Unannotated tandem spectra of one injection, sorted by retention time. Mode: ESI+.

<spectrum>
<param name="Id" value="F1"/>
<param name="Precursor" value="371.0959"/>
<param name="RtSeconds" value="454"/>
<mz_values>97.100 113.061 151.148 193.188 213.112 250.971 266.997 268.968 275.204 285.012 286.012 299.058 303.026 355.068 356.047 356.077 357.066 371.096</mz_values>
<intensity_values>0.15 0.18 0.14 0.13 0.18 0.27 0.15 0.12 0.12 0.69 0.23 0.22 0.14 1.00 0.19 0.32 0.21 0.22</intensity_values>
</spectrum>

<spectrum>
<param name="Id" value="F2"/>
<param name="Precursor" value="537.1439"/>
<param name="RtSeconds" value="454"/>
<mz_values>207.020 209.013 223.064 225.047 226.033 267.000 268.991 283.054 285.003 286.016 299.062 300.063 355.065 356.067 371.100 372.106 373.072 373.105</mz_values>
<intensity_values>0.30 0.25 0.73 0.24 0.16 0.38 0.16 0.22 0.51 0.21 0.34 0.32 0.71 0.23 1.00 0.20 0.32 0.27</intensity_values>
</spectrum>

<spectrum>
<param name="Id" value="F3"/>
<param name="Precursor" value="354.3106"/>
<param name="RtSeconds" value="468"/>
<mz_values>83.086 95.010 97.102 99.063 113.079 123.039 135.090 147.085 295.286 313.252 313.290 314.296 331.302 332.308 333.283 333.324 352.176</mz_values>
<intensity_values>0.04 0.04 0.05 0.04 0.06 0.03 0.04 0.04 0.05 0.04 0.12 0.05 1.00 0.23 0.05 0.03 0.04</intensity_values>
</spectrum>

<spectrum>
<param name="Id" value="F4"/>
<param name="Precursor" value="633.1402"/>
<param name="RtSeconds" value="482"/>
<mz_values>80.951 209.079 223.063 224.063 226.044 251.104 286.016 287.006 299.065 355.069 356.080 357.061 371.107 372.110 373.102 375.084 445.119 448.114</mz_values>
<intensity_values>0.24 0.28 0.53 0.27 0.23 0.24 0.31 0.35 0.63 0.55 0.39 0.24 0.39 0.33 1.00 0.27 0.26 0.47</intensity_values>
</spectrum>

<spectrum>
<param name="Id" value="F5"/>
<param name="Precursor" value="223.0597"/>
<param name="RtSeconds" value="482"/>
<mz_values>162.901 163.075 182.963 189.024 191.004 191.212 204.139 207.028 208.034 209.016 210.016</mz_values>
<intensity_values>0.47 0.20 0.30 0.44 1.00 0.14 0.37 0.70 0.22 0.41 0.75</intensity_values>
</spectrum>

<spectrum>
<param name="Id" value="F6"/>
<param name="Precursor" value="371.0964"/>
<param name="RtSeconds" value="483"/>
<mz_values>167.050 209.096 230.976 248.990 250.966 252.906 267.004 268.977 285.009 287.007 299.056 301.046 304.971 355.038 355.071 356.072 357.079 371.094</mz_values>
<intensity_values>0.11 0.13 0.15 0.10 0.17 0.10 0.21 0.28 0.30 0.15 0.10 0.10 0.10 0.19 1.00 0.30 0.14 0.19</intensity_values>
</spectrum>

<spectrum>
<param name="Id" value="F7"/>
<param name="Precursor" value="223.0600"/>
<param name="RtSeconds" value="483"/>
<mz_values>147.080 184.888 192.004 200.973 207.025 209.004 209.028 210.008</mz_values>
<intensity_values>0.27 0.39 0.40 0.47 0.80 1.00 0.69 0.33</intensity_values>
</spectrum>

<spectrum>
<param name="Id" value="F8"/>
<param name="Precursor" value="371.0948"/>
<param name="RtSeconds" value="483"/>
<mz_values>155.108 180.066 185.175 197.150 239.096 265.021 266.971 267.998 268.996 285.007 286.009 299.061 314.128 342.240 355.071 356.079 357.064 369.428</mz_values>
<intensity_values>0.07 0.08 0.10 0.11 0.08 0.13 0.10 0.10 0.13 0.49 0.18 0.16 0.11 0.09 1.00 0.19 0.18 0.08</intensity_values>
</spectrum>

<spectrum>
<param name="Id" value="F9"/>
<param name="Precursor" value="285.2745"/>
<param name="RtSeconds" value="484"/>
<mz_values>137.138 179.111 211.101 217.889 235.896 256.917 261.887 285.275</mz_values>
<intensity_values>0.11 0.12 0.16 0.18 0.11 0.14 0.22 1.00</intensity_values>
</spectrum>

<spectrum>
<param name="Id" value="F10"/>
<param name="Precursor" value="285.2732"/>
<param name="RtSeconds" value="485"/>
<mz_values>85.103 95.075 103.072 123.076 125.085 143.979 159.115 166.156 167.147 177.163 206.195 261.893 266.247 283.274 285.276</mz_values>
<intensity_values>0.08 0.12 0.12 0.08 0.09 0.10 0.10 0.12 0.09 0.09 0.11 0.11 0.08 0.09 1.00</intensity_values>
</spectrum>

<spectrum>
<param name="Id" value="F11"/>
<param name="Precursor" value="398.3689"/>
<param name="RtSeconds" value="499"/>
<mz_values>93.073 95.084 109.104 114.093 122.068 123.112 137.135 167.150 170.161 184.171 251.236 268.250 303.294 321.279 321.313 322.310 338.342 339.346</mz_values>
<intensity_values>0.05 0.07 0.05 0.05 0.07 0.11 0.05 0.06 0.07 0.06 0.05 0.06 0.08 0.06 0.12 0.06 1.00 0.42</intensity_values>
</spectrum>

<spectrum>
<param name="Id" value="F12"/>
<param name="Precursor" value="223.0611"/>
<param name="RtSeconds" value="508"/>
<mz_values>97.948 120.080 166.985 191.006 195.972 207.030 208.026 209.009 214.985</mz_values>
<intensity_values>0.20 0.40 0.38 0.63 0.45 0.46 0.49 1.00 0.15</intensity_values>
</spectrum>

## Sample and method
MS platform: maXis
Preparation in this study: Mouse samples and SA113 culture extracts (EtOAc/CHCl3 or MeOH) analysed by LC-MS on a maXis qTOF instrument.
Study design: Mice with atopic dermatitis model samples grouped G1 to G4 were analysed by LC-MS, alongside cultures of Staphylococcus aureus SA113 extracted with different solvents. Blanks and a standard mix were run for quality control.
Run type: standard
Material: standard mix of six compounds
Data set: Staphylococcus aureus SA113 - Mice atopic dermatitis experiments
MassIVE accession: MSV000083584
